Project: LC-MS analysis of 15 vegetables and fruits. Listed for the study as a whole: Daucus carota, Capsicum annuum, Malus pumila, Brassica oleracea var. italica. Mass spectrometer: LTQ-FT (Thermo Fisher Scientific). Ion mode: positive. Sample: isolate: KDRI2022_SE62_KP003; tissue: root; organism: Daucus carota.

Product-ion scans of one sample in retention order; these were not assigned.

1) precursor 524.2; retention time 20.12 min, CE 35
{164.9, 13}
{166.0, 17}
{182.0, 100}
{183.0, 62}
{427.0, 4}

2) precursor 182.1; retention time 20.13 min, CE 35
{135.9, 25}
{164.9, 100}

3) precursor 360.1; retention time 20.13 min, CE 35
{126.9, 6}
{199.1, 24}
{249.1, 5}
{263.9, 5}
{271.6, 6}
{281.4, 6}
{290.0, 19}
{307.9, 9}
{321.9, 6}
{324.6, 9}
{325.7, 100}
{326.4, 7}
{343.2, 59}
{343.9, 77}

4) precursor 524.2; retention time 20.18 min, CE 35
{165.0, 25}
{166.0, 18}
{182.0, 100}
{183.0, 75}

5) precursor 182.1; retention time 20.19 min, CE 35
{135.9, 25}
{164.9, 100}

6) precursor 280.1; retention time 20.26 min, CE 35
{262.0, 100}
{265.0, 10}

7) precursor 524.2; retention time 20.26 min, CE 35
{165.0, 13}
{166.0, 12}
{181.9, 100}
{183.0, 62}
{274.9, 4}
{308.0, 4}
{343.9, 7}
{390.8, 3}
{507.1, 4}

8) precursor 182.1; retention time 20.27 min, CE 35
{135.9, 25}
{164.9, 100}

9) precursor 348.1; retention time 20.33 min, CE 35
{118.9, 5}
{135.9, 100}

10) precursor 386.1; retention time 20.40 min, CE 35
{135.9, 6}
{164.9, 14}
{182.0, 100}

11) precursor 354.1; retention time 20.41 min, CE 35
{132.9, 20}
{149.9, 100}
{313.2, 4}
{331.1, 4}

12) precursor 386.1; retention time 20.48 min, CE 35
{135.9, 6}
{164.9, 15}
{182.0, 100}

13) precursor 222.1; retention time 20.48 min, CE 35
{112.9, 8}
{169.0, 11}
{186.7, 100}
{204.0, 10}
{204.8, 16}

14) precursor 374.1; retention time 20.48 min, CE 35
{136.0, 4}
{164.9, 14}
{182.1, 100}

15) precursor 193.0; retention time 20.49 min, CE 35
{146.9, 8}
{174.8, 100}

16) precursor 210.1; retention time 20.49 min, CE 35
{174.9, 7}
{192.8, 100}

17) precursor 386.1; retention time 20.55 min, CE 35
{135.9, 6}
{164.9, 14}
{182.0, 100}

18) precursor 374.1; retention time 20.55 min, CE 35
{136.0, 4}
{165.0, 12}
{182.0, 100}

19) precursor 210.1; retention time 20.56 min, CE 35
{174.9, 5}
{192.8, 100}

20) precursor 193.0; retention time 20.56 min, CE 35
{146.9, 7}
{174.8, 100}

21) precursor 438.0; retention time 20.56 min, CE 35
{394.0, 100}
{420.0, 3}

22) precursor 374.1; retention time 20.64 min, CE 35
{135.9, 5}
{165.0, 12}
{182.0, 100}

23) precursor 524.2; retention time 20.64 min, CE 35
{165.0, 14}
{182.0, 100}

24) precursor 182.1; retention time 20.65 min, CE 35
{135.9, 24}
{164.9, 100}

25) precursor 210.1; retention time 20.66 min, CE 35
{174.8, 6}
{192.8, 100}

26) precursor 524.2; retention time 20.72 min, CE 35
{165.0, 14}
{181.9, 100}

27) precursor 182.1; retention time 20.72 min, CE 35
{135.9, 26}
{164.9, 100}

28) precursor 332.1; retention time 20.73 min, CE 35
{152.0, 7}
{170.0, 8}
{314.1, 100}

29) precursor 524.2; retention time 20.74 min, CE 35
{164.9, 16}
{165.9, 10}
{182.0, 100}
{183.0, 63}
{427.0, 3}

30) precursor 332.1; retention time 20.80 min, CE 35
{152.0, 7}
{170.0, 9}
{314.1, 100}

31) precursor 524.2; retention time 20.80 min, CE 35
{165.0, 17}
{182.0, 100}

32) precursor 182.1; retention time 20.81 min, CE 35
{136.0, 25}
{164.9, 100}

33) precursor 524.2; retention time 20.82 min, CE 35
{164.9, 12}
{165.9, 7}
{182.0, 100}
{183.0, 66}
{426.9, 4}

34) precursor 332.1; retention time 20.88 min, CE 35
{151.9, 8}
{170.0, 9}
{314.1, 100}

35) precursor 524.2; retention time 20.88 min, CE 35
{164.9, 11}
{165.9, 11}
{182.0, 100}
{183.1, 78}

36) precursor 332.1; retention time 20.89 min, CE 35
{151.9, 3}
{153.0, 4}
{170.0, 4}
{171.0, 5}
{315.1, 100}

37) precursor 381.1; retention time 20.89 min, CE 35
{189.1, 8}
{201.0, 87}
{210.0, 9}
{219.0, 65}
{249.1, 17}
{292.0, 9}
{302.9, 8}
{321.1, 21}
{334.7, 16}
{335.3, 8}
{336.0, 10}
{337.0, 18}
{345.0, 14}
{363.1, 100}

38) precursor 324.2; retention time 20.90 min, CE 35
{212.0, 3}
{268.2, 100}

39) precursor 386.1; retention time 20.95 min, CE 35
{136.0, 5}
{165.0, 14}
{181.9, 100}

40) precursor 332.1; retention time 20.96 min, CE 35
{151.9, 4}
{153.0, 4}
{169.9, 4}
{171.0, 5}
{314.4, 9}
{315.1, 100}

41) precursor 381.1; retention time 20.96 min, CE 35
{180.0, 10}
{201.0, 82}
{219.0, 52}
{274.9, 10}
{277.1, 10}
{308.1, 8}
{318.4, 14}
{319.2, 7}
{335.3, 15}
{337.2, 15}
{345.0, 6}
{362.4, 14}
{363.1, 100}
{365.8, 9}

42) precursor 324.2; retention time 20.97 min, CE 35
{212.0, 3}
{268.1, 100}

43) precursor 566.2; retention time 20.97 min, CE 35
{164.9, 6}
{182.0, 100}
{344.0, 6}
{403.8, 6}

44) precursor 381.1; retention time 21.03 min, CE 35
{200.9, 97}
{219.0, 100}
{249.0, 22}
{254.0, 13}
{290.9, 17}
{297.2, 11}
{305.1, 27}
{319.1, 11}
{320.4, 10}
{335.1, 58}
{336.3, 10}
{337.0, 35}
{345.0, 19}
{362.8, 75}

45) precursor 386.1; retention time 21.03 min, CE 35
{135.9, 4}
{165.0, 15}
{181.9, 100}

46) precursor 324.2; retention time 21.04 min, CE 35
{212.1, 3}
{268.1, 100}

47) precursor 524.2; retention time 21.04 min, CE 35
{164.9, 15}
{167.1, 3}
{181.9, 100}
{183.0, 12}
{183.9, 8}
{428.0, 6}
{508.6, 4}

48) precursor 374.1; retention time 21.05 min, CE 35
{136.0, 8}
{165.0, 14}
{182.0, 100}
{356.1, 4}

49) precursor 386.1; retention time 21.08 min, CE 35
{136.0, 7}
{165.0, 16}
{182.0, 100}

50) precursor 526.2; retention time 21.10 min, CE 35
{165.0, 18}
{165.9, 4}
{166.9, 4}
{182.0, 100}
{183.1, 23}
{184.1, 14}
{350.4, 3}
{363.9, 4}
{394.2, 4}
{428.1, 8}

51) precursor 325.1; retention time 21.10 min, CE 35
{212.2, 3}
{268.1, 100}
{269.1, 20}

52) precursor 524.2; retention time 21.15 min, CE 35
{165.0, 16}
{182.0, 100}

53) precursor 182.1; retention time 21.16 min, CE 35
{135.9, 27}
{164.9, 100}

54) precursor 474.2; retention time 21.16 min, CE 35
{276.9, 21}
{291.1, 40}
{293.3, 35}
{294.1, 49}
{306.7, 33}
{311.5, 100}
{324.7, 50}
{368.1, 23}
{384.2, 33}
{430.0, 39}
{433.2, 48}
{455.8, 84}
{456.8, 77}
{472.0, 52}

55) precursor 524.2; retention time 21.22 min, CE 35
{164.9, 16}
{182.0, 100}
{344.0, 3}

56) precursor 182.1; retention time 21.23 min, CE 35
{135.9, 26}
{164.9, 100}

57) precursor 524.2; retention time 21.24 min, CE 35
{164.9, 16}
{165.8, 15}
{182.0, 100}
{183.0, 70}
{344.9, 4}

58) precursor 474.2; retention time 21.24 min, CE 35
{163.2, 19}
{182.1, 17}
{226.1, 20}
{245.3, 29}
{276.7, 12}
{293.6, 23}
{294.3, 59}
{311.6, 80}
{312.2, 100}
{328.0, 12}
{392.5, 18}
{429.3, 23}
{455.6, 12}
{456.3, 10}

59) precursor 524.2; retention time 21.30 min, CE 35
{165.0, 16}
{182.0, 100}

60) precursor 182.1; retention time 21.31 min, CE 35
{136.0, 25}
{164.9, 100}
